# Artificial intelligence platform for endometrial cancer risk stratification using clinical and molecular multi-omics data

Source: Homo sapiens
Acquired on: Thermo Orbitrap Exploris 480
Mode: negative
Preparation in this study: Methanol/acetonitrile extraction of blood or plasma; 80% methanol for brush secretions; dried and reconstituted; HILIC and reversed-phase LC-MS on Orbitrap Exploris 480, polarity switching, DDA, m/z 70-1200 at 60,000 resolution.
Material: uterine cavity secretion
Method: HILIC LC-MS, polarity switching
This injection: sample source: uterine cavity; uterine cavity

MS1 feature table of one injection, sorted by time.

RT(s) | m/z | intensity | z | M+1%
198 | 421.227 | 1.8e6 | 1 | 24
198 | 206.024 | 1.5e6 | - | -
198 | 479.338 | 1.5e6 | - | -
198 | 563.432 | 1.1e6 | 1 | 40
198 | 271.999 | 1.0e6 | - | -
198 | 514.307 | 1.0e6 | - | -
198 | 117.929 | 8.7e5 | - | -
198 | 595.494 | 8.4e5 | - | -
198 | 533.092 | 8.0e5 | - | -
198 | 467.374 | 7.5e5 | - | -
198 | 266.044 | 7.1e5 | - | -
198 | 553.411 | 6.9e5 | - | -
198 | 80.917 | 6.0e5 | - | -
198 | 84.009 | 5.6e5 | - | -
198 | 241.083 | 4.9e5 | - | -
198 | 584.350 | 4.8e5 | - | -
198 | 357.109 | 4.6e5 | - | -
198 | 477.322 | 4.5e5 | - | -
198 | 561.250 | 4.3e5 | - | -
198 | 285.990 | 3.9e5 | - | -
198 | 168.067 | 3.7e5 | - | -
199 | 163.040 | 2.2e6 | - | -
199 | 196.843 | 1.5e6 | - | -
199 | 197.093 | 1.4e6 | - | -
199 | 489.359 | 1.4e6 | - | -
199 | 520.258 | 1.3e6 | - | -
199 | 198.840 | 1.0e6 | - | -
199 | 487.327 | 9.3e5 | - | -
199 | 602.302 | 8.9e5 | - | -
199 | 326.198 | 8.6e5 | - | -
199 | 352.224 | 8.4e5 | - | -
199 | 210.044 | 7.9e5 | - | -
199 | 772.515 | 7.5e5 | - | -
199 | 237.055 | 6.5e5 | - | -
199 | 594.482 | 6.4e5 | - | -
199 | 265.148 | 5.9e5 | - | -
199 | 302.048 | 5.9e5 | - | -
199 | 273.029 | 5.6e5 | - | -
199 | 536.232 | 5.4e5 | - | -
199 | 243.171 | 5.2e5 | - | -
199 | 253.093 | 4.9e5 | - | -
199 | 299.223 | 4.1e5 | - | -
199 | 324.182 | 3.7e5 | - | -
199 | 225.052 | 3.6e5 | - | -
199 | 124.007 | 4.8e6 | - | -
199 | 135.045 | 1.8e6 | - | -
199 | 275.104 | 1.1e6 | - | -
199 | 641.173 | 8.8e5 | 1 | 44
199 | 133.014 | 8.2e5 | - | -
199 | 388.065 | 7.9e5 | - | -
199 | 325.184 | 6.7e5 | - | -
199 | 532.236 | 6.1e5 | - | -
199 | 179.013 | 6.1e5 | - | -
199 | 231.045 | 5.7e5 | - | -
199 | 253.047 | 5.7e5 | - | -
199 | 497.289 | 5.3e5 | - | -
199 | 521.421 | 4.8e5 | - | -
199 | 159.030 | 3.6e5 | - | -
200 | 685.529 | 4.3e6 | 1 | 50
200 | 687.544 | 2.3e6 | - | -
200 | 735.521 | 2.1e6 | 1 | 44
200 | 130.051 | 1.8e6 | - | -
200 | 157.062 | 1.6e6 | - | -
200 | 737.535 | 1.5e6 | - | -
200 | 239.009 | 8.4e5 | - | -
200 | 573.452 | 8.3e5 | - | -
200 | 570.172 | 6.2e5 | - | -
200 | 739.536 | 5.5e5 | - | -
200 | 175.018 | 5.3e5 | - | -
200 | 553.312 | 5.2e5 | - | -
200 | 240.984 | 5.0e5 | - | -
200 | 549.380 | 3.8e5 | - | -
201 | 301.043 | 2.4e6 | - | -
201 | 254.623 | 2.3e6 | 2 | 32
201 | 238.988 | 1.4e6 | - | -
201 | 934.582 | 5.9e5 | - | -
201 | 390.081 | 5.7e5 | - | -
201 | 345.059 | 5.6e5 | - | -
201 | 288.099 | 4.7e5 | - | -
201 | 198.992 | 4.5e5 | - | -
201 | 276.030 | 4.4e5 | - | -
201 | 114.092 | 4.2e5 | - | -
201 | 310.174 | 3.9e5 | - | -
201 | 239.034 | 2.0e6 | - | -
201 | 100.040 | 1.7e6 | - | -
201 | 496.239 | 1.0e6 | - | -
201 | 616.293 | 8.6e5 | - | -
201 | 815.538 | 8.1e5 | - | -
201 | 816.535 | 6.8e5 | - | -
201 | 206.049 | 6.3e5 | - | -
201 | 98.028 | 6.2e5 | - | -
201 | 111.031 | 4.7e5 | - | -
201 | 258.100 | 4.4e5 | - | -
202 | 559.338 | 4.9e6 | - | -
202 | 79.957 | 2.1e6 | - | -
202 | 910.582 | 1.7e6 | 1 | 58
202 | 659.514 | 7.4e5 | - | -
202 | 197.013 | 7.2e5 | - | -
202 | 183.077 | 6.3e5 | - | -
202 | 632.267 | 5.0e5 | - | -
